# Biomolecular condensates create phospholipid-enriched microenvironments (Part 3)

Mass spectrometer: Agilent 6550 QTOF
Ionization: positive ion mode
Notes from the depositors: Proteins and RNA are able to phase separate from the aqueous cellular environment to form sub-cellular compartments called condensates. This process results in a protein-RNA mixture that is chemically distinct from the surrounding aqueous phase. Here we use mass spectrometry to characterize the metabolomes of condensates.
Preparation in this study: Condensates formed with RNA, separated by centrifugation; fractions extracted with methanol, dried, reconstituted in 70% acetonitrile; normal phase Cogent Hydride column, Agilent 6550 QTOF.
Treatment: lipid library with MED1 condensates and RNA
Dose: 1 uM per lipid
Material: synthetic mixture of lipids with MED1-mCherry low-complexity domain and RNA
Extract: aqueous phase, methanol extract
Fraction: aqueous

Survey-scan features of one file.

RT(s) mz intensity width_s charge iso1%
1611 199.097 1.0e4 24 - -
1611 143.107 9.1e3 13 - -
1611 210.158 8.5e3 9 - -
1612 195.103 3.4e4 44 - -
1612 327.208 3.3e4 44 - -
1612 213.113 1.8e4 44 - -
1612 242.176 1.4e4 44 - -
1612 179.144 1.1e4 36 - -
1612 133.051 1.1e4 43 - -
1612 191.144 9.4e3 22 - -
1613 255.159 2.2e4 44 - -
1613 254.148 1.2e4 44 - -
1614 163.076 2.5e4 44 - -
1614 210.194 2.4e4 44 - -
1614 223.125 1.6e4 44 - -
1614 258.177 1.5e4 44 - -
1614 167.072 9.8e3 29 - -
1614 270.144 9.7e3 32 - -
1614 215.164 9.4e3 10 - -
1615 189.089 2.4e4 44 - -
1615 203.141 2.4e4 29 - -
1615 213.186 2.1e4 44 - -
1615 132.066 2.1e4 44 - -
1615 273.221 1.5e4 44 - -
1615 211.170 1.2e4 44 - -
1615 281.249 1.1e4 44 - -
1615 303.270 1.0e4 31 - -
1615 284.206 9.5e3 4 - -
1616 219.106 1.8e4 7 - -
1616 228.233 1.1e4 44 - -
1616 241.146 9.6e3 18 - -
1617 195.175 1.4e4 44 - -
1617 123.081 1.3e4 44 - -
1617 121.064 1.2e4 38 - -
1617 233.155 9.6e3 15 - -
1618 220.143 2.5e4 44 - -
1618 310.126 1.8e4 44 - -
1618 177.128 1.3e4 44 - -
1621 177.089 3.7e4 44 - -
1621 179.072 1.8e4 44 - -
1621 198.158 1.3e4 44 - -
1622 282.280 2.4e4 44 - -
1622 173.089 1.3e4 41 - -
1622 229.180 1.1e4 10 - -
1622 313.147 1.0e4 30 - -
1624 201.089 1.5e4 44 - -
1625 281.176 1.3e4 44 - -
1625 267.231 9.9e3 9 - -
1627 236.098 1.7e4 44 - -
1628 316.084 3.2e4 44 - -
1628 207.175 1.8e4 44 - -
1628 102.092 1.2e4 40 - -
1628 210.157 9.1e3 10 - -
1629 283.267 1.3e4 7 - -
1629 109.065 1.2e4 44 - -
1629 211.205 1.0e4 9 - -
1630 306.131 2.4e4 44 - -
1630 227.130 1.3e4 9 - -
1633 217.114 1.0e4 7 - -
1636 331.055 1.5e4 89 - -
1636 352.234 1.4e4 47 - -
1636 281.211 9.9e3 23 - -
1638 137.097 9.4e3 17 - -
1638 191.144 9.3e3 7 - -
1639 219.105 1.9e4 7 - -
1639 259.198 1.7e4 11 - -
1639 267.232 1.1e4 10 - -
1640 386.255 1.1e4 7 - -
1640 143.107 1.1e4 6 - -
1640 371.261 1.0e4 14 - -
1640 270.144 9.6e3 6 - -
1641 251.129 1.3e4 100 - -
1641 279.230 1.1e4 24 - -
1641 281.250 9.7e3 6 - -
1642 384.261 1.3e4 33 - -
1642 233.155 9.8e3 11 - -
1644 369.234 3.7e4 20 - -
1644 177.083 3.5e4 20 - -
1644 163.034 3.3e4 20 - -
1644 162.094 3.0e4 20 - -
1644 227.154 2.7e4 20 - -
1644 338.228 2.6e4 20 - -
1644 342.222 2.4e4 20 - -
1644 191.101 2.3e4 20 - -
1644 282.274 2.3e4 20 - -
1644 210.116 1.7e4 20 - -
1644 123.039 1.6e4 20 - -
1644 214.085 1.6e4 20 - -
1644 211.092 1.6e4 20 - -
1644 331.050 1.3e4 20 - -
1644 340.210 1.3e4 20 - -
1644 253.210 1.2e4 20 - -
1644 275.251 1.2e4 17 - -
1644 261.216 1.2e4 20 - -
1645 239.128 2.4e4 13 - -
1645 227.130 1.4e4 57 - -
1645 232.156 1.1e4 14 - -
1647 296.211 3.3e4 20 - -
1647 155.065 3.1e4 20 - -
1647 163.070 2.3e4 20 - -
1647 356.238 2.1e4 20 - -
1647 255.227 2.0e4 20 - -
1647 347.178 2.0e4 20 - -
1647 213.180 1.9e4 20 - -
1647 303.195 1.9e4 20 - -
1647 171.133 1.9e4 20 - -
1647 270.201 1.6e4 20 - -
1647 171.096 1.6e4 20 - -
1647 289.243 1.4e4 20 - -
1647 358.219 1.4e4 20 - -
1647 239.193 1.3e4 20 - -
1647 227.123 1.3e4 8 - -
1647 249.141 1.2e4 20 - -
1647 270.170 1.2e4 20 - -
1647 181.153 1.1e4 20 - -
1647 251.123 1.0e4 8 - -
1647 384.255 1.0e4 8 - -
1650 224.123 2.9e4 20 - -
1650 181.044 2.4e4 20 - -
1650 187.091 2.2e4 20 - -
1650 183.096 2.1e4 20 - -
1650 197.076 1.9e4 20 - -
1650 187.067 1.8e4 20 - -
1650 109.096 1.7e4 20 - -
1650 175.106 1.6e4 20 - -
1650 155.101 1.6e4 20 - -
1650 201.082 1.3e4 20 - -
1650 245.183 1.3e4 20 - -
1650 211.126 1.3e4 20 - -
1650 314.091 1.2e4 20 - -
1650 275.160 1.2e4 20 - -
1650 229.083 1.1e4 20 - -
1650 281.205 9.8e3 8 - -
1651 137.055 2.8e4 20 - -
1651 189.082 2.6e4 20 - -
1651 299.157 2.3e4 20 - -
1651 46.060 1.9e4 20 - -
1651 199.164 1.9e4 20 - -
1651 344.110 1.9e4 20 - -
1651 179.065 1.6e4 20 - -
1651 181.117 1.3e4 20 - -
1651 109.060 1.1e4 11 - -
1651 228.227 9.7e3 13 - -
1652 264.244 1.1e4 26 - -
1654 370.253 3.0e4 20 - -
1654 95.081 1.9e4 20 - -
1654 207.169 1.6e4 20 - -
1654 261.236 1.5e4 24 - -
1654 282.240 1.3e4 20 - -
1654 229.175 1.2e4 20 - -
1654 111.075 1.0e4 20 - -
1655 199.097 1.0e4 14 - -
1656 232.156 1.1e4 44 - -
1656 449.290 1.1e4 78 - -
1656 353.235 9.5e3 9 - -
1656 247.170 9.4e3 22 - -
1657 249.179 3.7e4 20 - -
1657 323.130 3.3e4 20 - -
1657 261.103 3.1e4 20 - -
1657 195.096 3.1e4 20 - -
1657 265.247 3.0e4 20 - -
1657 328.207 2.9e4 20 - -
1657 313.188 2.6e4 20 - -
1657 138.086 2.5e4 20 - -
1657 205.081 2.3e4 20 - -
1657 241.211 2.2e4 20 - -
1657 420.328 1.9e4 20 - -
1657 127.070 1.7e4 20 - -
1657 233.185 1.4e4 20 - -
1657 123.075 1.4e4 20 - -
1657 247.088 1.3e4 20 - -
1657 265.209 1.3e4 20 - -
1657 292.193 1.2e4 20 - -
1657 201.107 1.2e4 20 - -
1657 283.263 1.2e4 14 - -
1657 167.101 1.2e4 20 - -
1657 266.178 1.1e4 20 - -
1657 121.045 1.1e4 20 - -
1657 143.075 1.0e4 20 - -
1658 249.147 1.1e4 79 - -
1658 281.249 1.1e4 8 - -
1658 215.164 1.0e4 44 - -
1658 371.261 9.9e3 13 - -
1659 314.097 1.2e4 52 - -
1660 249.216 3.6e4 20 - -
1660 327.202 3.1e4 20 - -
1660 285.164 2.7e4 20 - -
1660 322.232 2.5e4 20 - -
1660 203.135 2.4e4 20 - -
1660 239.122 2.3e4 20 - -
1660 153.085 1.8e4 20 - -
1660 236.092 1.7e4 20 - -
1660 185.148 1.4e4 20 - -
1660 247.200 1.4e4 20 - -
1660 281.169 1.3e4 20 - -
1660 352.228 1.1e4 20 - -
1660 122.092 1.1e4 13 - -
1662 190.108 1.0e4 41 - -
1665 283.265 1.2e4 16 - -
1665 253.246 9.7e3 40 - -
